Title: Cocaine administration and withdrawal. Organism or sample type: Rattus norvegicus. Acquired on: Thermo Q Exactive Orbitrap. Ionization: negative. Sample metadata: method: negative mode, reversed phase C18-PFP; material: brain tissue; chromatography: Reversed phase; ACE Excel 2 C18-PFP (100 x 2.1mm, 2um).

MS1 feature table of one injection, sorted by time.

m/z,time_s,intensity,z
471.2,146,7.1e3,-
314.2,146,6.5e3,-
207.1,146,5.5e3,-
224.1,146,1.0e4,-
288.2,146,9.8e3,1
580.3,146,8.6e3,-
253.2,146,7.7e3,-
192.1,146,6.0e3,-
312.2,146,5.6e3,-
506.2,147,1.2e4,1
261.1,147,9.6e3,1
275.2,147,2.3e4,-
227.2,147,1.5e4,-
549.1,147,5.4e3,-
273.1,148,1.9e4,1
576.3,148,1.3e4,1
457.2,148,8.1e3,-
468.1,148,8.0e3,1
446.2,148,3.2e4,1
417.3,148,9.5e3,-
302.1,149,7.3e3,-
657.1,149,6.5e3,-
690.1,149,2.3e4,1
279.1,149,5.5e3,-
363.1,150,2.8e4,1
402.1,150,1.5e4,1
848.9,150,6.9e3,1
931.5,150,6.2e3,-
351.1,150,2.7e4,1
450.2,150,8.6e3,1
126.1,151,1.5e4,1
912.4,151,1.4e4,-
245.1,151,1.2e4,-
502.2,151,8.6e3,-
884.5,151,7.0e3,-
387.1,151,6.9e3,-
912.8,151,9.3e3,-
748.3,151,6.9e3,-
284.2,151,6.7e3,-
220.2,152,6.6e3,-
144.0,152,1.1e4,-
214.1,152,1.1e4,-
863.5,152,5.5e3,-
543.2,153,1.4e4,1
427.3,153,7.4e3,-
462.2,153,6.5e3,-
576.3,154,9.0e3,-
441.1,154,8.5e3,1
389.2,154,2.5e4,-
619.1,154,6.7e3,-
388.3,154,5.7e3,-
173.1,154,5.4e3,-
215.1,155,1.6e4,-
265.2,155,1.2e4,1
115.0,155,9.3e3,-
385.2,155,9.0e3,-
259.1,155,7.3e3,-
302.2,155,5.6e3,-
486.1,155,3.2e4,1
373.2,155,1.6e4,-
901.1,155,6.4e3,-
436.2,155,1.6e4,-
657.3,155,1.2e4,1
829.0,155,8.3e3,-
271.2,156,2.0e4,1
353.3,156,1.4e4,1
478.2,156,8.1e3,-
444.1,156,6.4e3,-
334.2,157,6.4e3,-
288.2,157,1.2e4,1
803.9,157,1.0e4,1
801.0,158,3.7e4,1
411.1,158,2.1e4,1
811.9,158,8.4e3,1
876.0,158,6.4e3,1
878.0,158,6.2e3,-
858.1,158,6.1e3,-
727.6,158,5.7e3,-
803.2,158,1.4e4,-
428.9,158,8.1e3,-
796.7,158,7.8e3,1
805.2,158,5.5e3,1
501.3,159,6.7e3,-
424.1,159,2.3e4,1
423.1,159,1.8e4,-
576.2,160,9.9e3,-
907.5,160,9.9e3,1
241.2,160,7.3e3,-
254.1,160,6.4e3,-
261.2,160,5.8e3,-
387.2,161,1.2e4,1
780.0,161,5.6e3,-
271.2,161,1.4e4,-
344.2,161,7.2e3,-
337.1,161,5.7e3,-
486.1,161,1.7e4,-
870.7,161,1.1e4,1
522.2,161,8.5e3,1
571.3,162,2.5e4,1
373.1,162,1.8e4,1
471.3,162,8.5e3,-
916.4,162,1.4e4,1
435.3,162,8.2e3,-
842.5,162,7.4e3,-
458.1,162,5.7e3,-
468.2,162,5.5e3,-
436.1,163,2.8e4,-
222.6,163,2.5e4,1
860.6,163,1.5e4,1
873.2,163,9.7e3,1
512.0,163,8.2e3,-
875.2,163,7.4e3,-
883.3,163,6.5e3,-
837.2,163,1.2e4,-
206.7,164,3.1e4,-
601.8,164,3.1e4,-
338.1,164,2.1e4,1
198.2,164,6.4e3,-
437.2,164,1.0e4,-
304.1,164,9.4e3,-
335.3,165,1.7e4,1
242.2,165,1.6e4,1
467.2,165,1.1e4,1
952.6,165,6.8e3,-
838.2,165,6.7e3,-
380.2,165,2.4e4,1
800.9,165,1.4e4,1
631.3,165,6.4e3,1
520.1,165,6.4e3,-
859.2,165,6.2e3,-
848.5,165,6.0e3,-
839.2,165,5.8e3,-
422.2,166,2.4e4,-
359.1,166,2.0e4,-
230.2,166,1.3e4,1
780.7,166,9.7e3,-
712.0,166,8.0e3,1
372.3,166,7.1e3,-
872.8,166,6.5e3,-
793.3,166,6.1e3,1
823.3,166,5.9e3,-
774.6,166,5.7e3,-
425.3,166,1.0e4,1
848.8,166,8.8e3,-
969.0,167,7.5e3,-
908.9,167,6.8e3,1
690.2,167,6.7e3,-
377.3,167,6.5e3,-
323.2,167,1.3e4,-
305.2,167,1.1e4,1
861.1,167,7.8e3,-
305.0,168,9.9e3,1
370.2,168,7.3e3,-
388.2,168,5.5e3,-
410.2,168,1.7e4,1
736.3,168,1.1e4,1
413.5,169,1.6e4,-
937.9,169,5.6e3,-
101.0,169,5.6e3,-
263.2,169,2.0e4,-
379.1,169,1.9e4,-
264.3,169,1.0e4,-
359.1,169,2.4e4,-
381.2,169,7.4e3,-
229.1,169,6.7e3,-
739.2,170,2.6e4,-
574.2,170,1.3e4,1
524.1,170,5.9e3,-
522.1,170,1.3e4,-
515.3,170,1.0e4,-
354.2,171,9.5e3,-
206.0,171,2.0e4,-
185.1,171,6.3e3,-
350.1,172,3.8e4,1
699.0,172,2.3e4,1
701.1,172,7.9e3,-
282.0,172,7.1e3,-
340.2,172,1.9e4,1
238.0,172,1.3e4,-
465.3,172,1.3e4,1
543.3,172,1.0e4,-
263.1,172,8.2e3,-
240.2,172,7.2e3,-
890.9,172,6.3e3,-
552.1,172,6.0e3,-
548.3,172,5.8e3,-
324.1,172,5.4e3,-
330.1,173,2.7e4,-
388.1,173,2.5e4,1
898.2,173,1.6e4,-
495.0,173,1.6e4,1
318.1,173,1.4e4,-
786.1,173,1.4e4,-
549.6,173,1.2e4,-
850.0,173,1.1e4,-
474.2,173,1.1e4,-
660.1,173,1.0e4,1
545.0,173,9.8e3,1
386.2,173,9.1e3,-
874.1,173,9.1e3,1
281.3,173,8.7e3,-
864.9,173,8.6e3,-
441.2,173,7.6e3,-
586.1,173,7.0e3,-
985.1,173,6.7e3,-
457.2,173,6.2e3,-
870.2,173,6.2e3,-
970.0,173,6.1e3,1
809.1,173,6.0e3,-
430.2,173,5.8e3,1
959.7,173,5.8e3,-
934.9,173,5.6e3,-
587.0,173,5.6e3,-
997.1,173,5.6e3,-
322.1,173,5.5e3,-
642.0,173,2.5e4,-
841.0,173,2.3e4,1
423.1,173,1.6e4,-
825.0,173,1.4e4,1
860.3,173,1.2e4,-
331.3,173,1.0e4,-
655.7,173,9.8e3,-
927.6,173,9.5e3,-
643.9,173,9.4e3,-
332.1,173,9.0e3,-
847.8,173,8.6e3,-
279.3,173,7.7e3,-
624.2,173,7.4e3,-
662.0,173,7.2e3,-
346.3,173,7.0e3,1
501.1,173,5.9e3,-
878.1,173,5.9e3,-
435.0,173,5.7e3,-
296.0,173,5.6e3,-
309.2,173,5.6e3,-
856.0,173,5.6e3,-
422.2,173,3.4e4,-
319.1,173,3.2e4,1
328.3,173,2.4e4,-
639.9,173,2.4e4,1
517.5,173,1.8e4,1
843.0,173,1.8e4,1
622.1,173,1.7e4,1
183.1,173,1.7e4,-
509.4,173,1.6e4,1
839.0,173,1.3e4,1
859.9,173,1.3e4,1
541.4,173,1.2e4,-
845.2,173,1.2e4,1
476.2,173,1.2e4,1
913.2,173,1.1e4,-
694.0,173,9.8e3,1
757.1,173,9.8e3,1
863.1,173,8.7e3,1
919.2,173,8.6e3,1
659.2,173,8.4e3,-
812.1,173,7.6e3,-
975.3,173,6.8e3,-
519.4,173,6.8e3,-
520.9,173,6.4e3,-
154.2,173,6.3e3,-
709.4,173,6.1e3,-
981.3,173,5.9e3,-
982.8,173,5.6e3,-
406.5,173,5.5e3,-
894.2,174,2.6e4,-
302.2,174,2.2e4,1
691.9,174,1.8e4,-
906.2,174,1.7e4,1
638.0,174,1.5e4,1
848.9,174,1.1e4,-
943.1,174,8.5e3,-
818.3,174,8.2e3,-
456.2,174,8.2e3,-
518.9,174,8.0e3,-
894.9,174,7.2e3,-
858.2,174,7.1e3,-
479.3,174,6.9e3,-
428.3,174,6.6e3,-
826.9,174,6.1e3,-
702.0,174,6.1e3,1
486.2,174,5.9e3,-
438.2,174,2.9e4,1
581.1,174,2.7e4,-
444.1,174,2.6e4,1
583.1,174,2.4e4,1
801.8,174,1.7e4,1
540.2,174,1.4e4,-
781.9,174,1.3e4,-
804.1,174,1.2e4,-
956.8,174,1.1e4,-
427.3,174,1.1e4,-
585.0,174,9.7e3,-
832.0,174,8.7e3,-
663.0,174,6.4e3,-
882.0,174,6.1e3,-
885.8,174,6.1e3,-
343.3,174,6.1e3,-
258.2,174,5.8e3,-
962.9,174,5.4e3,1
443.4,175,9.1e3,-
681.1,175,7.2e3,-
679.9,175,6.7e3,-
734.0,175,6.6e3,-
941.7,175,6.3e3,-
602.2,175,6.0e3,-
943.7,175,5.9e3,1
179.1,175,5.6e3,-
900.0,175,3.5e4,1
270.0,175,3.3e4,-
371.2,175,3.1e4,1
783.2,175,1.9e4,1
609.0,175,1.5e4,1
919.9,175,9.4e3,1
628.2,175,7.4e3,-
909.3,175,6.9e3,-
774.8,175,6.8e3,-
491.0,176,3.2e4,1
605.3,176,1.9e4,-
922.4,176,1.8e4,1
731.8,176,1.8e4,1
338.2,176,1.7e4,-
272.1,176,1.2e4,1
989.1,176,7.4e3,-
729.1,176,7.4e3,-
293.2,176,6.2e3,1
991.2,176,1.8e4,1
458.1,176,1.1e4,-
193.0,176,8.5e3,-
460.1,176,5.5e3,-
747.2,177,1.9e4,1
382.0,177,1.5e4,1
620.2,177,1.2e4,-
791.3,177,9.9e3,1
767.0,177,8.8e3,1
888.7,177,8.7e3,-
384.0,177,8.2e3,-
690.6,177,8.0e3,-
788.1,177,6.4e3,-
603.0,177,8.4e3,-
302.2,177,6.9e3,-
603.8,177,6.3e3,-
559.4,178,9.2e3,-
764.9,178,8.9e3,1
800.9,178,7.5e3,-
758.0,179,1.4e4,-
735.0,179,1.1e4,-
737.9,179,2.6e4,1
818.5,179,1.3e4,-
759.3,179,1.1e4,-
760.3,179,9.2e3,1
642.4,179,6.7e3,-
773.0,180,3.5e4,1
750.2,180,2.5e4,-
705.0,180,2.2e4,1
775.2,180,1.8e4,1
287.1,180,1.5e4,-
241.1,180,1.4e4,-
271.1,180,1.4e4,-
242.1,180,8.4e3,-
892.3,180,8.3e3,-
735.3,180,6.3e3,-
377.2,180,2.5e4,1
770.5,180,1.2e4,-
338.2,180,1.0e4,-
777.1,180,7.3e3,-
903.8,181,2.8e4,1
846.9,181,1.5e4,1
397.1,181,1.1e4,-
903.0,181,9.7e3,-
306.2,181,9.1e3,-
848.9,181,8.5e3,1
748.1,181,7.6e3,1
374.3,181,7.5e3,-
878.6,181,6.9e3,-
795.0,181,6.8e3,-
628.7,181,6.6e3,-
372.1,181,1.6e4,-
253.2,181,1.5e4,-
701.0,181,1.3e4,1
428.2,181,6.0e3,-
710.9,181,5.6e3,1
465.2,181,1.1e4,1
493.2,181,5.9e3,-
888.1,182,8.9e3,-
908.9,182,6.2e3,1
504.1,182,6.0e3,1
301.1,182,5.8e3,-
314.3,182,5.6e3,-
373.0,183,1.6e4,-
309.1,183,1.1e4,-
241.2,183,1.1e4,-
507.3,183,7.0e3,-
283.1,183,2.3e4,1
349.0,183,1.6e4,-
796.9,183,5.5e3,-
880.1,184,3.2e4,1
224.1,184,1.7e4,-
638.9,184,1.6e4,1
575.1,184,1.2e4,1
